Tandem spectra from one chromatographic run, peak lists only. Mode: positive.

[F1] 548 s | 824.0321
mass/charge, I(rel)
117.0859, 1
186.1168, 2
233.1708, 1
249.1598, 1
447.2805, 2
463.2722, 1
505.3204, 3
563.3586, 1
695.4262, 2
696.4308, 1
753.4603, 1
811.5117, 2
820.1631, 2
820.5056, 5
820.8389, 3
821.1722, 2
821.5101, 2
824.0311, 100

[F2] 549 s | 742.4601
mass/charge, I(rel)
133.0798, 4
447.2707, 3
469.2717, 3
593.3712, 3
682.7645, 3
683.1017, 5
683.7721, 3
687.4375, 3
698.0922, 3
711.4280, 3
723.4760, 4
727.4276, 3
735.4742, 3
740.2699, 3
740.4101, 3
740.4332, 3
740.7684, 4
742.4590, 100

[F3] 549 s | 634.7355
mass/charge, I(rel)
87.0422, 3
117.0868, 4
133.0866, 2
305.1481, 2
349.1738, 2
389.2365, 6
409.2513, 2
505.3186, 4
537.3190, 2
563.3646, 4
592.8594, 2
621.3954, 3
631.8884, 3
632.0475, 3
632.1413, 4
632.7144, 3
633.0340, 3
634.7327, 100

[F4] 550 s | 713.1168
mass/charge, I(rel)
99.0776, 3
115.0737, 2
117.0883, 3
175.1278, 2
349.1793, 2
389.2420, 3
440.2599, 2
447.2845, 3
505.3193, 2
563.3591, 3
653.7545, 2
664.4142, 2
679.4436, 3
695.4327, 3
710.0930, 2
710.4229, 3
711.4113, 3
713.1161, 100

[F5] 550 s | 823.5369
mass/charge, I(rel)
117.0885, 2
133.0851, 2
175.1292, 2
215.1407, 1
233.1670, 2
389.2383, 2
447.2796, 1
519.2992, 1
579.3647, 1
665.4091, 1
766.1431, 1
820.1760, 6
820.5104, 9
820.7629, 2
820.8480, 6
821.1812, 2
821.5199, 2
823.5364, 100

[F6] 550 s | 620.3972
mass/charge, I(rel)
115.0724, 4
117.0895, 6
177.1065, 4
255.1514, 4
349.1713, 4
393.9633, 5
447.2849, 4
455.9852, 5
475.9850, 6
477.9776, 6
487.3091, 4
539.9932, 15
558.0027, 4
617.3744, 4
617.7116, 5
618.0345, 4
618.7156, 4
620.3926, 100

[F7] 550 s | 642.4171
mass/charge, I(rel)
117.0874, 72
133.0823, 54
313.1910, 63
331.2018, 58
382.2137, 67
389.2415, 56
393.2026, 95
411.2346, 62
440.7581, 55
447.2816, 76
451.2424, 51
505.3301, 58
563.3604, 82
564.3666, 46
614.3702, 47
620.4003, 69
621.4005, 57
639.7253, 100

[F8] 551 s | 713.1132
mass/charge, I(rel)
115.0702, 3
117.0879, 3
133.0817, 4
144.0731, 2
188.0986, 2
349.1725, 2
389.2372, 2
432.2510, 2
447.2762, 2
468.2813, 2
505.3201, 2
513.2966, 2
637.4006, 2
679.4377, 2
710.1004, 2
711.0830, 2
711.4080, 3
713.1130, 100

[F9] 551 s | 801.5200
mass/charge, I(rel)
99.0764, 1
117.0855, 2
157.0974, 1
157.1158, 1
175.1277, 2
188.0985, 1
331.1980, 1
389.2393, 2
419.2512, 1
447.2770, 2
487.3024, 1
505.3229, 2
593.3707, 1
652.4117, 1
709.4560, 1
767.4929, 1
797.9835, 1
801.5209, 100

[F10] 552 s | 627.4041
mass/charge, I(rel)
117.0872, 42
133.0821, 29
166.0838, 30
273.1603, 27
331.1934, 29
349.1747, 46
360.2074, 48
389.2374, 67
390.2409, 28
407.2115, 54
418.2361, 45
447.2693, 100
447.7595, 27
505.3217, 45
534.3200, 35
563.3435, 37
621.4001, 27
624.7128, 46

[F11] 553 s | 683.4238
mass/charge, I(rel)
115.0718, 3
117.0868, 4
133.0797, 2
305.1421, 2
333.1768, 2
349.1886, 2
363.1901, 2
421.2300, 3
424.2509, 2
432.2462, 3
440.2382, 2
461.2651, 2
479.2702, 2
629.7388, 2
635.0523, 3
681.0687, 4
681.4047, 6
683.4209, 100

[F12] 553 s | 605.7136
mass/charge, I(rel)
99.0777, 4
108.0815, 4
117.0880, 4
133.0827, 5
144.0695, 3
175.1266, 4
243.1109, 3
319.1589, 5
331.1952, 3
447.2807, 8
463.2702, 4
468.7935, 4
507.2892, 4
549.3404, 3
602.6819, 4
603.0255, 4
603.8874, 3
605.7115, 100

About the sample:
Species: Mus musculus
Mass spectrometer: maXis
Sample: time: day of treatment: d1; method: C18 reverse phase, positive ESI LC-MS/MS; treatment stage: Treatment; treatment: pHMO in drinking water; material: feces
Keywords: Metabolomics
